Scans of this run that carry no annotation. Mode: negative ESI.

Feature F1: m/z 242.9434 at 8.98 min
118.9648[41]
146.9602[692]
174.9553[999]
219.0123[26]

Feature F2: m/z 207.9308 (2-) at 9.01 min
55.8836[43]
58.0569[43]
66.0509[46]
82.2479[49]
87.9241[699]
88.9317[68]
103.9191[999]
104.9268[111]
105.9348[93]
106.9428[76]
109.6595[50]
112.1805[50]
116.2971[55]
116.9737[49]
133.0418[62]
137.0341[56]
144.1537[47]
161.9836[47]
165.0671[57]
166.0607[67]
177.5936[62]
179.9352[219]
198.8792[56]

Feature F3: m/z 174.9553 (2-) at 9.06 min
116.9270[22]
118.9651[211]
146.9602[999]
174.9554[105]

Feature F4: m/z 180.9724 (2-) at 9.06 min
57.1213[20]
66.9775[20]
92.9193[21]
92.9925[328]
100.8924[21]
112.9845[983]
131.5500[20]
136.9827[999]
180.9729[255]

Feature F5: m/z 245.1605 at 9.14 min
107.0365[17]
137.0346[407]
138.0408[43]
153.0514[40]
201.1479[14]
202.1541[36]
245.1604[999]

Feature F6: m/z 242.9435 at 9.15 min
118.9650[52]
146.9602[649]
174.9553[999]
229.1464[21]

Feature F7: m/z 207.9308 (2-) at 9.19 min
54.0521[53]
81.7939[70]
87.9241[770]
100.4547[53]
103.9191[999]
104.9272[114]
105.9351[90]
106.9424[103]
111.4571[59]
116.9278[62]
118.9431[72]
123.9454[133]
128.0030[58]
130.1842[56]
162.5266[58]
179.9355[192]
181.0707[62]

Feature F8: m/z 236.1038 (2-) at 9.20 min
107.0363[23]
137.0345[604]
151.0502[13]
152.0453[59]
165.0664[13]
193.0975[64]
236.1037[999]

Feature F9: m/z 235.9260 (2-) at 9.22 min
87.9241[49]
88.9320[22]
102.9475[33]
103.9191[80]
107.0363[35]
137.0346[999]
145.9296[27]
146.9377[35]
151.0502[21]
152.0454[118]
165.0655[23]
193.0975[129]
218.0931[24]

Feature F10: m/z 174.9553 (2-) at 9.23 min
118.9651[198]
146.9601[999]
174.9553[98]

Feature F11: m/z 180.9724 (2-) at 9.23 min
54.3770[22]
80.4987[23]
92.9925[341]
112.9845[836]
136.9826[999]
180.9727[214]

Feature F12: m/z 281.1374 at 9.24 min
137.0344[102]
153.0518[64]
245.1604[999]

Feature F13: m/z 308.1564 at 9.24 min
61.9871[999]

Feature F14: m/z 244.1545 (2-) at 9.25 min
107.0362[14]
122.0235[21]
137.0346[293]
138.0409[27]
150.0191[11]
152.0454[8]
153.0516[120]
154.0697[16]
178.0247[13]
200.1409[18]
201.1480[36]
225.1370[6]
226.1432[8]
244.1541[999]

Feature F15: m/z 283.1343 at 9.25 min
137.0348[76]
153.0519[47]
202.1543[21]
245.1603[999]
247.1652[54]

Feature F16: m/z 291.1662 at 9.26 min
69.3373[120]
131.2435[144]
137.0344[189]
218.3032[236]
245.1605[999]

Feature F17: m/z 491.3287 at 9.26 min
137.0346[143]
146.1529[29]
153.0522[75]
237.0954[35]
245.1605[999]

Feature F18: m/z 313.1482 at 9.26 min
137.0342[126]
153.0518[54]
183.0116[29]
202.1540[24]
207.1754[34]
245.1604[999]
251.1641[32]
295.1546[49]
313.1458[218]

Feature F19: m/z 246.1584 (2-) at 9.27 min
108.0398[43]
122.0235[67]
123.0272[62]
137.0346[887]
138.0385[999]
139.0442[69]
151.0220[45]
153.0517[353]
154.0558[405]
154.0688[58]
155.0735[93]
179.0282[53]
202.1522[129]
203.1572[216]
228.1532[46]

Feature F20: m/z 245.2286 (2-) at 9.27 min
107.0363[53]
122.0237[58]
137.0346[999]
138.0407[89]
150.0180[37]
153.0518[449]
154.0690[63]
155.0752[27]
178.0262[32]
201.1478[58]
202.1540[127]
227.1492[26]

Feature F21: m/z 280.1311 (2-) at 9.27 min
137.0345[82]
153.0521[33]
244.1540[999]

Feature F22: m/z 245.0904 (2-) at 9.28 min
107.0361[53]
122.0236[75]
137.0346[999]
138.0406[105]
150.0186[39]
153.0516[442]
154.0692[82]
178.0252[42]
201.1483[59]
202.1544[135]
227.1500[28]

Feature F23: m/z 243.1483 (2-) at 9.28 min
107.0364[11]
122.0232[21]
123.0538[6]
137.0346[267]
138.0405[26]
150.0185[8]
152.0453[9]
153.0516[90]
154.0693[12]
178.0248[9]
199.1354[15]
200.1417[38]
225.1372[8]
243.1479[999]

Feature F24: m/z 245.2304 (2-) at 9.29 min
107.0364[47]
122.0235[67]
137.0346[999]
138.0405[109]
150.0190[40]
153.0517[449]
154.0687[60]
155.0759[25]
178.0255[45]
201.1472[80]
202.1541[175]
227.1496[23]

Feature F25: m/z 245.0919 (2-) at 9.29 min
107.0364[57]
122.0235[49]
137.0346[999]
138.0407[109]
150.0190[33]
153.0518[437]
154.0692[70]
155.0755[27]
178.0253[60]
201.1476[69]
202.1543[161]
227.1493[33]

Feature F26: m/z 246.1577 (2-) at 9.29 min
122.0239[67]
123.0270[69]
137.0345[999]
138.0386[945]
139.0439[88]
153.0515[426]
154.0559[420]
154.0686[70]
155.0727[90]
179.0271[43]
202.1517[169]
203.1572[294]
228.1524[51]

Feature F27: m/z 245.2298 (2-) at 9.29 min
107.0363[39]
122.0233[77]
137.0345[999]
138.0409[114]
150.0188[36]
153.0517[422]
154.0564[21]
154.0690[75]
155.0754[27]
178.0245[41]
201.1473[72]
202.1539[129]
226.1440[24]
227.1500[20]

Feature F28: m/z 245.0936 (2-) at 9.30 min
107.0357[44]
122.0237[65]
137.0345[999]
138.0406[77]
150.0183[29]
153.0517[413]
154.0693[82]
155.0749[32]
178.0252[35]
201.1486[63]
202.1543[151]
227.1493[29]

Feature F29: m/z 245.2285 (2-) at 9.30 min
107.0365[36]
122.0233[68]
137.0346[999]
138.0406[97]
150.0187[43]
153.0516[402]
154.0698[61]
155.0757[31]
178.0251[54]
201.1480[56]
202.1543[141]
227.1502[37]

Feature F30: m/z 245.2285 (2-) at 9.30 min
107.0365[40]
111.9497[28]
117.6789[23]
122.0236[67]
137.0346[999]
138.0408[105]
150.0187[56]
153.0515[439]
154.0569[35]
154.0691[67]
178.0254[42]
201.1475[75]
202.1541[130]
221.3876[27]
227.1501[33]

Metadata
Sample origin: Homo sapiens
Acquired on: Thermo Q Exactive HF hybrid Orbitrap
Preparation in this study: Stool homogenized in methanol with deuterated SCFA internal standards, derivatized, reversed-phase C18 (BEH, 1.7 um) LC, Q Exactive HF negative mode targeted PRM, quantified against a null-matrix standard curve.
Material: stool
Clinical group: no peanut allergy
Method: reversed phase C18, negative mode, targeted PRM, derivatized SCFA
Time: mid-childhood
Sample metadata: treatment: control_mid-childhood
Dataset: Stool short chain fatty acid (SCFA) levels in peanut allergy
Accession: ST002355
